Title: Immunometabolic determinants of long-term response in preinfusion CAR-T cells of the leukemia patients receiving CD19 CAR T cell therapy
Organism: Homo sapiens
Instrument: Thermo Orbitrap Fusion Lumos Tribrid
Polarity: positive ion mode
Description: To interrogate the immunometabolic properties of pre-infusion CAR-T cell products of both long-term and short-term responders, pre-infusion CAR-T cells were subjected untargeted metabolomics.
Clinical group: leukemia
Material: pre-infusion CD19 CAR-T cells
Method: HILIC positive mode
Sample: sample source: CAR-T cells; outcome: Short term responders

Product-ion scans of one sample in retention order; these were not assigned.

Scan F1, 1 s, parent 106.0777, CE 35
91.0544; 100 | 106.0778; 8 | 65.0386; 6

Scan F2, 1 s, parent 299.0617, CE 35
299.0617; 100 | 283.0483; 46 | 281.0508; 43 | 268.9961; 39 | 285.0275; 36 | 283.0302; 29 | 266.9988; 22 | 73.0466; 19 | 91.0571; 15 | 267.0169; 11 | 265.0195; 9 | 225.0425; 8 | 227.0399; 7 | 75.0434; 5

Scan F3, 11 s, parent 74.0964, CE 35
74.0964; 100 | 56.0495; 1

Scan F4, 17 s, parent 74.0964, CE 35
74.0964; 100 | 56.0494; 1

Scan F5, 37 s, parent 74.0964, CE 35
74.0964; 100 | 56.0494; 1

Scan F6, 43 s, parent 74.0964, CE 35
74.0964; 100 | 53.0134; 1

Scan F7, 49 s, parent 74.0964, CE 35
74.0964; 100 | 56.0494; 1

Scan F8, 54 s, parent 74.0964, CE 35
74.0964; 100 | 56.0494; 1

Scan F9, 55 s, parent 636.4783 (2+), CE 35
175.1330; 100 | 581.2433; 99 | 233.1751; 91 | 117.0910; 56 | 291.2170; 47 | 525.1807; 41 | 115.0754; 41 | 337.0241; 36 | 407.3008; 36 | 349.2590; 31 | 262.1960; 29 | 157.1224; 28 | 465.3427; 25 | 393.0868; 23

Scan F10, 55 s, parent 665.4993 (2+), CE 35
175.1331; 100 | 233.1752; 87 | 117.0911; 56 | 291.2171; 44 | 407.3008; 32 | 157.1225; 31 | 262.1961; 29 | 349.2590; 27 | 465.3426; 24 | 367.2694; 22 | 425.3113; 21 | 204.1540; 18 | 523.3844; 16 | 309.2277; 15

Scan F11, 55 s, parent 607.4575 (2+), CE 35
175.1332; 100 | 233.1753; 82 | 117.0910; 65 | 115.0754; 49 | 291.2174; 44 | 407.3016; 37 | 157.1225; 33 | 349.2596; 32 | 367.2700; 27 | 262.1963; 24 | 425.3122; 20 | 465.3436; 19 | 204.1542; 19 | 309.2281; 16

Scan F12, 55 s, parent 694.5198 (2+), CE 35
175.1332; 100 | 233.1753; 85 | 291.2173; 49 | 407.3010; 34 | 157.1225; 34 | 349.2593; 33 | 465.3427; 27 | 262.1963; 22 | 367.2696; 21 | 425.3116; 19 | 204.1542; 17 | 523.3846; 17 | 309.2279; 14 | 137.1068; 14

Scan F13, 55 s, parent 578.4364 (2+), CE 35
175.1333; 100 | 233.1755; 87 | 117.0911; 77 | 115.0754; 62 | 291.2177; 57 | 157.1227; 35 | 178.2828; 35 | 262.1966; 35 | 407.3018; 33 | 349.2596; 29 | 108.0859; 28 | 204.1544; 24 | 425.3126; 23 | 367.2700; 21

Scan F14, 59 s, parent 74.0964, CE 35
74.0963; 100 | 74.0600; 4

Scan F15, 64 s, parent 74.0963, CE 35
74.0964; 100 | 53.0134; 1

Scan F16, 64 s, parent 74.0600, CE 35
74.0600; 100 | 53.0134; 1

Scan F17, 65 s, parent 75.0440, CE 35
75.0440; 100 | 53.0134; 17

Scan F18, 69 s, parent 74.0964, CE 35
74.0963; 100 | 53.0134; 1

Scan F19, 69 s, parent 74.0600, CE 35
74.0600; 100 | 53.0134; 1

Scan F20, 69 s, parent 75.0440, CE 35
75.0439; 100 | 53.0134; 38

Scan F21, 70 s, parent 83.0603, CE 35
83.0603; 100 | 56.0495; 12 | 55.0542; 3 | 76.8826; 1

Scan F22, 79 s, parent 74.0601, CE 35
74.0600; 100 | 56.0494; 9

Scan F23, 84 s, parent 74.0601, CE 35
74.0600; 100 | 56.0494; 16

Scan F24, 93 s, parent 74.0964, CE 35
74.0963; 100 | 53.0133; 1

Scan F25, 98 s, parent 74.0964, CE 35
74.0964; 100 | 53.0134; 1

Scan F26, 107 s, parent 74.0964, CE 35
74.0964; 100 | 74.0600; 1

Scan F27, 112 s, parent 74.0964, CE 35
74.0964; 100 | 74.0601; 1

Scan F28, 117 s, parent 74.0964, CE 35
74.0963; 100 | 53.0134; 1

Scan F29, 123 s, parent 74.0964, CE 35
74.0965; 100 | 53.0134; 1

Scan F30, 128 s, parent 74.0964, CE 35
74.0964; 100 | 74.0601; 1

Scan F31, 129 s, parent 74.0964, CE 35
74.0964; 100 | 50.2558; 2

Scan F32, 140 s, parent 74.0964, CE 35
74.0964; 100 | 53.0133; 1

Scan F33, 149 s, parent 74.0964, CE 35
74.0965; 100 | 53.0134; 1

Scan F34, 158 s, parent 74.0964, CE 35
74.0964; 100 | 56.0494; 1 | 53.0133; 1

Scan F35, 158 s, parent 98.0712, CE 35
98.0712; 100 | 81.0446; 49 | 54.0338; 26 | 57.0446; 26 | 81.0697; 7 | 71.0684; 6 | 71.0602; 3 | 56.0494; 3 | 57.0698; 3 | 79.0542; 3

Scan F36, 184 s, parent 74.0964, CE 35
74.0963; 100 | 56.0494; 2

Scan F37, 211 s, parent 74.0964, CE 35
74.0963; 100 | 56.0494; 2

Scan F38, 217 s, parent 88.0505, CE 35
88.0505; 100 | 70.0649; 39 | 59.0490; 20 | 71.0490; 8 | 69.9732; 7

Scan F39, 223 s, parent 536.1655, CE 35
299.0622; 100 | 281.0513; 29 | 503.1089; 27 | 149.0448; 23 | 344.9769; 18 | 415.0377; 17 | 167.0553; 14 | 73.0466; 8 | 359.0291; 8 | 283.0305; 7 | 519.1391; 6 | 221.0847; 6 | 225.0433; 5 | 536.1667; 5

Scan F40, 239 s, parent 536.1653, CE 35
299.0623; 100 | 281.0514; 32 | 503.1089; 23 | 149.0449; 22 | 344.9771; 20 | 415.0375; 20 | 167.0553; 19 | 359.0290; 11 | 73.0466; 8 | 91.0572; 8 | 519.1400; 8 | 283.0307; 6 | 225.0429; 6 | 221.0846; 5

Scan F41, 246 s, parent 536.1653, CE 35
299.0621; 100 | 281.0514; 33 | 149.0449; 31 | 503.1081; 26 | 344.9767; 21 | 415.0372; 19 | 167.0553; 17 | 359.0291; 9 | 73.0467; 8 | 239.0953; 8 | 283.0307; 8 | 225.0433; 7 | 519.1391; 6 | 536.1656; 6

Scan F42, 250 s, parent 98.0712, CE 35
98.0714; 100 | 81.0699; 48 | 71.0685; 34 | 70.0651; 27 | 79.0541; 25 | 57.0448; 25 | 54.0338; 24 | 61.0689; 18 | 73.9471; 18

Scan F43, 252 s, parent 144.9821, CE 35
121.9661; 100 | 62.9290; 77 | 103.9555; 31 | 144.9822; 10

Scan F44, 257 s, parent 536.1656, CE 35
299.0622; 100 | 281.0514; 34 | 149.0449; 26 | 503.1083; 25 | 344.9770; 21 | 167.0553; 17 | 415.0372; 16 | 73.0467; 11 | 519.1390; 8 | 283.0309; 7 | 91.0572; 7 | 359.0292; 7 | 239.0955; 6 | 225.0434; 6

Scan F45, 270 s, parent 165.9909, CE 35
142.9671; 100 | 137.1073; 91 | 124.0869; 82 | 120.0810; 77 | 143.0357; 64 | 120.0196; 61 | 83.9299; 59 | 116.9721; 42 | 115.9640; 41 | 94.0650; 40 | 148.0759; 38 | 125.1072; 34 | 122.0960; 30 | 108.9641; 29

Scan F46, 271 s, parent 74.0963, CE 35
74.0964; 100 | 74.0600; 1

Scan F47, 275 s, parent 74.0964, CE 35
74.0964; 100 | 53.0134; 1

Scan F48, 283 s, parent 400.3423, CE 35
400.3425; 100 | 85.0282; 94 | 341.2695; 6

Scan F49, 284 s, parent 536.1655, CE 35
299.0623; 100 | 281.0515; 36 | 149.0450; 29 | 503.1091; 22 | 167.0554; 20 | 344.9772; 20 | 415.0376; 17 | 519.1405; 10 | 359.0289; 9 | 73.0467; 9 | 283.0310; 8 | 239.0951; 6 | 91.0572; 6 | 536.1669; 6

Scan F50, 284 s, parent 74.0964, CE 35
74.0964; 100 | 53.0134; 1

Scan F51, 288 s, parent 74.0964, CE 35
74.0964; 100

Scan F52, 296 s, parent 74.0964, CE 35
74.0965; 100 | 53.0135; 1

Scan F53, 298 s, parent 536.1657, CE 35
299.0623; 100 | 281.0515; 36 | 149.0449; 27 | 503.1091; 27 | 415.0376; 22 | 344.9771; 20 | 167.0553; 19 | 359.0294; 11 | 73.0466; 10 | 519.1404; 8 | 91.0573; 6 | 536.1670; 5 | 239.0953; 5 | 283.0312; 5

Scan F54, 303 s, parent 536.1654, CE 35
299.0622; 100 | 281.0515; 39 | 503.1088; 29 | 149.0450; 28 | 344.9770; 24 | 415.0375; 21 | 167.0554; 17 | 73.0467; 9 | 519.1396; 8 | 91.0573; 8 | 359.0292; 8 | 283.0310; 7 | 225.0429; 6 | 239.0952; 5

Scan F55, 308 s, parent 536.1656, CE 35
299.0623; 100 | 281.0515; 34 | 503.1088; 26 | 149.0450; 26 | 415.0375; 24 | 344.9770; 17 | 167.0554; 16 | 359.0292; 9 | 73.0467; 8 | 91.0573; 8 | 239.0952; 8 | 519.1395; 7 | 225.0434; 7 | 283.0308; 6

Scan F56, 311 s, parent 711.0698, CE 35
285.0473; 100 | 177.0439; 79 | 283.0503; 74 | 179.0409; 52 | 338.0506; 37 | 287.0443; 26 | 336.0534; 19 | 340.0475; 11 | 391.0539; 9 | 230.0471; 7 | 232.0441; 6 | 88.0637; 5 | 181.0382; 5 | 393.0510; 5

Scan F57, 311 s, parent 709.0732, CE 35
283.0504; 100 | 177.0438; 73 | 285.0473; 47 | 336.0534; 25 | 338.0510; 22 | 179.0409; 18 | 230.0471; 6 | 391.0543; 5 | 184.0737; 4

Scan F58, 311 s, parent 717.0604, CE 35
287.0468; 100 | 179.0423; 60 | 285.0497; 56 | 289.0439; 45 | 181.0393; 33 | 340.0504; 28 | 177.0452; 27 | 342.0475; 20 | 338.0536; 16 | 283.0528; 9 | 344.0449; 6 | 291.0408; 5 | 395.0508; 5 | 232.0453; 5

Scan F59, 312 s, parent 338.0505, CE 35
183.0852; 100 | 155.0898; 76 | 182.0815; 66 | 154.0862; 64 | 96.9952; 41 | 137.0601; 36 | 230.7958; 36 | 145.8852; 33 | 112.9235; 31 | 90.0031; 28

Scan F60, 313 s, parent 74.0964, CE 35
74.0965; 100 | 53.0134; 1

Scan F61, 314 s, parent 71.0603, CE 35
71.0603; 100 | 69.0260; 17

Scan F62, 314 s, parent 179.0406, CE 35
120.0808; 100 | 115.9641; 89 | 137.1071; 39 | 137.0961; 30 | 108.0762; 29 | 126.0891; 28 | 60.0228; 27 | 116.9719; 26

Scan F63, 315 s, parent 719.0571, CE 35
287.0472; 100 | 289.0442; 75 | 179.0425; 65 | 181.0396; 55 | 285.0501; 44 | 342.0483; 40 | 340.0511; 25 | 291.0415; 21 | 177.0455; 17 | 344.0454; 15 | 234.0436; 11 | 395.0504; 8 | 397.0468; 7 | 338.0529; 7

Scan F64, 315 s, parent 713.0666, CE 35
179.0408; 100 | 177.0438; 99 | 285.0472; 71 | 338.0505; 51 | 340.0474; 41 | 287.0442; 38 | 283.0502; 31 | 181.0379; 23 | 336.0534; 15 | 339.0489; 11 | 342.0446; 8 | 289.0413; 5

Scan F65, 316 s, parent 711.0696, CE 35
285.0473; 100 | 177.0438; 89 | 283.0503; 75 | 179.0409; 56 | 338.0508; 41 | 287.0444; 24 | 336.0537; 18 | 340.0475; 13 | 391.0538; 10 | 181.0381; 7 | 232.0441; 6 | 230.0471; 6 | 88.0636; 4

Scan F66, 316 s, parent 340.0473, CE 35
175.1100; 100 | 156.0482; 98 | 116.8647; 96 | 325.9922; 94

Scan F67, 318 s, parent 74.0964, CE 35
74.0964; 100 | 53.0134; 1

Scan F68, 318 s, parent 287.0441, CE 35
85.0135; 100 | 111.0274; 94 | 206.9980; 90 | 68.9262; 90 | 71.9897; 85

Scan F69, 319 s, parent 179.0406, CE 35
120.0810; 100 | 115.9642; 86 | 136.0218; 36 | 51.9668; 36 | 102.9563; 35 | 73.0284; 34 | 129.1306; 27

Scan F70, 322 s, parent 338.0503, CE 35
183.0848; 100 | 182.0817; 87 | 154.0866; 80 | 96.9951; 44 | 299.2434; 32 | 318.7650; 30 | 131.1026; 29 | 300.1499; 29

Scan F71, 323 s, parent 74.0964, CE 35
74.0963; 100 | 53.0134; 1

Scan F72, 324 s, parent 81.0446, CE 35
54.0338; 100 | 79.0541; 46 | 62.0888; 32

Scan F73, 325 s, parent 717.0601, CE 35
287.0445; 100 | 179.0408; 78 | 285.0475; 59 | 181.0379; 46 | 289.0416; 46 | 177.0438; 31 | 340.0477; 30 | 342.0448; 28 | 338.0509; 12 | 283.0503; 11 | 232.0441; 7 | 395.0481; 7 | 291.0386; 7 | 393.0515; 6

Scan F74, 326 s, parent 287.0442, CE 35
109.0171; 100 | 144.9606; 72 | 138.0732; 71 | 175.9254; 69 | 237.0175; 69 | 206.8356; 68 | 81.8913; 67

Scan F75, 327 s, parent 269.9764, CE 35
137.0458; 100 | 138.0489; 66 | 252.9503; 46 | 93.9354; 37 | 92.1202; 30

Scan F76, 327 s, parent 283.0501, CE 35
173.8079; 100 | 83.9296; 99 | 60.9409; 91

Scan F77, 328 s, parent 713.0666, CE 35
179.0409; 100 | 177.0439; 93 | 285.0475; 74 | 338.0510; 48 | 287.0445; 42 | 340.0479; 38 | 283.0505; 28 | 181.0380; 22 | 336.0538; 14 | 342.0449; 8 | 339.0493; 8 | 289.0417; 5 | 232.0444; 5

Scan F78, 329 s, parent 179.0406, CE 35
115.9641; 100 | 120.0809; 87 | 115.0966; 53

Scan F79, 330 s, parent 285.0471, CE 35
149.6261; 100 | 149.6153; 73 | 268.0908; 61 | 178.2843; 59 | 105.5463; 56 | 150.3598; 56 | 147.6561; 53 | 82.4255; 53 | 84.2271; 52 | 149.6456; 51 | 99.1691; 50 | 61.8478; 49 | 149.6353; 48 | 57.5623; 48

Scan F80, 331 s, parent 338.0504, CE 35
88.0635; 100 | 179.0406; 83 | 71.0372; 77 | 183.0853; 44 | 332.3639; 42 | 132.0016; 39 | 177.0443; 36 | 158.1100; 33 | 210.0710; 33 | 218.1399; 32 | 121.0657; 31 | 124.1420; 31

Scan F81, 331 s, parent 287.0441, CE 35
178.2871; 100 | 259.2517; 48 | 97.4840; 48 | 73.0361; 47 | 60.5545; 46 | 220.7331; 45 | 164.4661; 44 | 136.2922; 43 | 129.2227; 42 | 220.2567; 42 | 172.2607; 42

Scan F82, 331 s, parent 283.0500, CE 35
178.2848; 100 | 129.1302; 12 | 132.3772; 11 | 214.4718; 11 | 185.4544; 10 | 234.1203; 10 | 98.5005; 10 | 102.6624; 10 | 69.9843; 10 | 89.6247; 10

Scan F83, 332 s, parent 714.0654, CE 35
285.0473; 100 | 179.0408; 86 | 340.0477; 67 | 287.0443; 64 | 338.0508; 63 | 177.0438; 62 | 283.0502; 39 | 339.0490; 36 | 181.0379; 23 | 342.0448; 20 | 393.0510; 20 | 289.0414; 17 | 286.0447; 15 | 336.0535; 15

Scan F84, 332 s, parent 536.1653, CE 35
299.0623; 100 | 281.0515; 38 | 149.0449; 29 | 503.1088; 25 | 415.0376; 20 | 167.0553; 20 | 344.9770; 18 | 359.0296; 11 | 519.1400; 9 | 73.0467; 8 | 91.0572; 8 | 283.0309; 7 | 239.0952; 6 | 223.0639; 6

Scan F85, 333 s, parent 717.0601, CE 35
179.0424; 100 | 287.0470; 58 | 181.0395; 56 | 177.0453; 39 | 285.0500; 36 | 340.0509; 36 | 342.0481; 30 | 289.0441; 26 | 338.0540; 13 | 183.0364; 9 | 344.0451; 7 | 283.0530; 6 | 341.0489; 5

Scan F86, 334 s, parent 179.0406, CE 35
120.0810; 100 | 115.9641; 74

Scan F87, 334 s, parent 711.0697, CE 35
285.0472; 100 | 177.0438; 91 | 283.0503; 72 | 179.0408; 57 | 338.0508; 42 | 287.0442; 28 | 336.0535; 22 | 340.0474; 13 | 230.0470; 9 | 232.0440; 7 | 391.0535; 7 | 181.0380; 7 | 337.0525; 5 | 393.0504; 5

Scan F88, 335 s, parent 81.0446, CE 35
54.0338; 100 | 79.0542; 95 | 81.0448; 88

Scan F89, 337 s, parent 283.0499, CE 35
149.6446; 100 | 149.6247; 97 | 149.6354; 95 | 149.6149; 86 | 149.6033; 76 | 269.1653; 69 | 59.1764; 69 | 123.3894; 66 | 149.6546; 65 | 176.2653; 65 | 178.2799; 65 | 62.8138; 64 | 237.9762; 63 | 149.5938; 61

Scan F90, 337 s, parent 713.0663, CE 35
285.0500; 100 | 179.0424; 72 | 177.0453; 63 | 287.0471; 60 | 283.0530; 43 | 338.0541; 35 | 340.0509; 32 | 181.0396; 16 | 336.0571; 9 | 393.0552; 8 | 232.0460; 7 | 339.0524; 7 | 289.0440; 7 | 391.0579; 6

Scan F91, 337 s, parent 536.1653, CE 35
299.0622; 100 | 281.0513; 34 | 149.0449; 30 | 503.1086; 27 | 415.0374; 21 | 344.9769; 20 | 167.0553; 15 | 73.0467; 10 | 283.0308; 9 | 519.1396; 9 | 239.0950; 7 | 359.0287; 7 | 91.0572; 7 | 221.0843; 6
